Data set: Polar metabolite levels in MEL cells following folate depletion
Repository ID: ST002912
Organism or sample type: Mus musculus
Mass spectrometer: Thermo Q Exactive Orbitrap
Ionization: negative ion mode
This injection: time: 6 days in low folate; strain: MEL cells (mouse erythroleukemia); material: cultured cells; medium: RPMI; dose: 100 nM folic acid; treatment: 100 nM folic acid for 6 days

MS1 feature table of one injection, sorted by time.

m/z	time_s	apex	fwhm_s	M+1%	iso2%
257.925	297	3.8e4	57	-	-
322.025	297	3.8e4	26	-	-
148.026	297	3.6e4	203	-	-
96.978	298	4.5e5	30	-	-
148.008	298	2.4e5	39	-	-
142.015	298	8.9e4	68	-	-
344.148	298	5.7e4	59	-	-
192.104	298	3.3e4	19	-	-
311.224	298	2.3e4	10	-	-
147.030	299	3.5e5	89	-	-
129.015	299	6.5e4	27	-	-
245.078	299	4.3e4	51	-	-
172.093	299	3.5e4	17	-	-
154.960	299	3.0e4	41	-	-
134.961	299	2.7e4	9	-	-
201.078	301	3.2e4	55	-	-
190.019	301	3.0e4	28	-	-
819.564	301	2.8e4	23	-	-
142.999	301	2.2e4	7	-	-
187.073	302	4.6e4	45	-	-
296.991	302	2.6e4	13	-	-
307.156	302	2.3e4	29	-	-
372.972	304	2.3e5	110	15	-
80.012	304	6.2e4	184	-	-
145.034	304	4.4e4	87	-	-
206.950	304	4.2e4	55	-	-
217.036	304	3.5e4	10	-	-
181.051	305	8.7e4	41	-	-
129.015	305	6.6e4	15	-	-
252.111	305	4.8e4	25	-	-
101.989	305	3.3e4	91	-	-
191.011	305	3.2e4	32	-	-
233.925	307	4.7e4	12	-	-
94.950	307	2.8e4	9	-	-
390.983	307	2.8e4	13	-	-
116.983	307	2.8e4	13	-	-
154.051	307	2.8e4	25	-	-
310.903	308	9.1e4	10	-	-
206.047	308	8.3e4	235	-	-
313.005	308	4.6e4	15	-	-
288.121	308	3.6e4	48	-	-
181.087	308	3.1e4	20	-	-
152.015	310	3.5e4	35	-	-
127.052	310	3.1e4	94	-	-
219.052	310	2.7e4	25	-	-
136.949	310	2.6e4	15	-	-
226.109	310	2.6e4	17	-	-
204.089	310	2.4e4	25	-	-
128.981	313	2.4e4	38	-	-
96.009	313	2.3e4	22	-	-
156.944	314	8.3e4	203	-	-
135.067	314	6.3e4	16	-	-
272.966	314	4.0e4	26	-	-
173.046	314	3.3e4	48	-	-
295.183	314	3.2e4	67	-	-
164.021	314	2.9e4	12	-	-
168.067	314	2.7e4	10	-	-
82.954	316	3.9e5	28	-	-
289.993	316	5.5e4	28	-	-
125.900	316	4.8e4	23	-	-
187.062	316	2.7e4	10	-	-
330.132	316	2.7e4	13	-	-
126.056	316	2.4e4	20	-	-
256.971	317	2.6e5	23	8	38
371.976	317	6.0e4	51	-	-
96.978	318	4.5e5	9	-	-
226.084	318	2.8e5	20	14	-
91.040	318	2.8e5	17	-	-
232.925	318	2.2e5	9	-	-
84.951	318	1.7e5	19	-	-
140.048	318	1.1e5	16	-	-
129.015	318	7.0e4	16	-	-
370.870	318	6.3e4	6	-	-
222.916	318	3.5e4	38	-	-
174.013	318	2.8e4	19	-	-
142.981	318	2.7e4	10	-	-
139.052	318	2.6e4	19	-	-
151.052	318	2.6e4	41	-	-
281.177	318	2.5e4	7	-	-
273.998	318	2.3e4	7	-	-
134.961	318	2.2e4	10	-	-
140.966	320	6.3e4	144	-	-
110.036	320	4.0e4	22	-	-
372.027	320	3.0e4	39	-	-
261.150	320	2.9e4	19	-	-
113.061	321	2.7e4	54	-	-
235.954	321	2.5e4	29	-	-
130.051	323	1.9e5	12	-	-
210.983	323	1.8e5	117	-	-
299.260	323	4.1e4	33	-	-
299.150	323	3.6e4	12	-	-
738.512	323	2.9e4	9	-	-
280.904	323	2.3e4	10	-	-
178.018	324	3.9e4	38	-	-
225.150	324	3.0e4	48	-	-
241.145	324	2.5e4	32	-	-
328.046	326	7.7e4	54	-	-
385.094	326	3.1e4	28	-	-
140.072	326	2.7e4	9	-	-
275.003	326	2.2e4	10	-	-
116.960	327	4.9e5	17	-	-
298.915	327	1.0e5	61	-	-
112.041	327	5.8e4	119	-	-
130.096	327	5.3e4	17	-	-
86.025	327	5.0e4	17	-	-
146.966	327	4.2e4	36	-	-
351.114	327	3.7e4	58	-	-
215.093	327	3.2e4	51	-	-
172.002	327	3.2e4	31	-	-
94.956	327	2.9e4	23	-	-
255.124	327	2.8e4	51	-	-
130.082	329	2.3e5	14	-	-
126.020	329	8.7e4	97	-	-
130.081	329	7.6e4	16	-	-
146.046	329	7.1e4	49	-	-
274.982	329	6.6e4	30	-	-
259.964	329	6.0e4	166	-	-
321.211	329	5.2e4	29	-	-
208.078	329	4.9e4	7	-	-
162.961	329	4.6e4	46	-	-
129.068	329	3.1e4	20	-	-
192.104	329	2.2e4	14	-	-
188.021	330	8.6e4	68	-	-
136.108	330	5.3e4	19	-	-
254.047	330	3.7e4	36	-	-
95.011	330	3.1e4	51	-	-
234.150	330	3.1e4	25	-	-
239.093	330	2.9e4	41	-	-
165.092	330	2.6e4	32	-	-
225.125	330	2.4e4	13	-	-
114.020	331	2.7e5	74	-	-
347.043	331	7.0e4	17	-	-
188.078	331	4.1e4	48	-	-
250.146	331	3.8e4	178	-	-
201.114	331	3.5e4	35	-	-
197.082	331	3.1e4	59	-	-
272.884	331	2.9e4	17	-	-
220.888	331	2.6e4	12	-	-
395.391	331	2.4e4	16	-	-
145.015	333	3.8e5	68	-	-
136.101	333	3.0e5	20	-	-
293.998	333	2.3e5	100	-	-
269.027	333	1.2e5	27	-	-
499.202	333	4.2e4	14	-	-
381.375	333	4.1e4	25	-	-
191.029	333	4.1e4	25	-	-
112.052	333	3.1e4	25	-	-
151.040	333	2.9e4	35	-	-
219.940	333	2.3e4	12	-	-
250.040	334	1.1e5	56	-	-
158.083	334	9.0e4	22	-	-
304.105	334	6.6e4	14	-	-
283.165	334	3.1e4	14	-	-
201.077	334	3.0e4	19	-	-
273.092	334	2.9e4	7	-	-
128.072	334	2.8e4	23	-	-
341.197	334	2.3e4	14	-	-
257.090	336	2.7e5	20	-	-
130.083	336	2.2e5	20	-	-
226.076	336	4.3e4	13	-	-
307.156	336	4.3e4	23	-	-
147.027	336	3.4e4	19	-	-
223.135	336	3.2e4	13	-	-
91.746	336	2.8e4	9	-	-
94.950	336	2.7e4	38	-	-
135.098	336	2.4e4	12	-	-
193.072	337	2.5e5	19	-	-
162.013	337	2.9e4	36	-	-
199.062	337	2.8e4	16	-	-
170.102	337	2.7e4	25	-	-
299.150	337	2.3e4	13	-	-
156.944	339	7.9e4	35	-	-
89.052	339	3.1e4	72	-	-
127.040	339	3.0e4	26	-	-
275.168	339	2.5e4	16	-	-
90.028	340	4.6e5	17	-	-
94.984	340	8.2e4	10	-	-
130.051	340	7.4e4	25	-	-
251.004	340	4.7e4	22	-	-
125.900	340	4.4e4	25	-	-
467.195	340	3.7e4	50	-	-
170.083	340	3.5e4	27	-	-
89.047	340	3.4e4	22	-	-
211.134	340	3.2e4	27	-	-
330.131	340	3.0e4	19	-	-
179.057	340	3.0e4	52	-	-
89.002	340	2.9e4	25	-	-
225.150	340	2.6e4	27	-	-
198.150	340	2.2e4	14	-	-
126.031	342	3.4e4	29	-	-
154.051	342	3.1e4	39	-	-
204.089	342	2.9e4	16	-	-
173.119	342	2.6e4	22	-	-
216.020	343	2.9e4	9	-	-
154.960	343	2.5e4	29	-	-
172.143	343	2.4e4	12	-	-
253.093	343	2.2e4	16	-	-
163.062	344	7.5e4	26	-	-
226.109	344	3.0e4	29	-	-
187.062	344	2.8e4	16	-	-
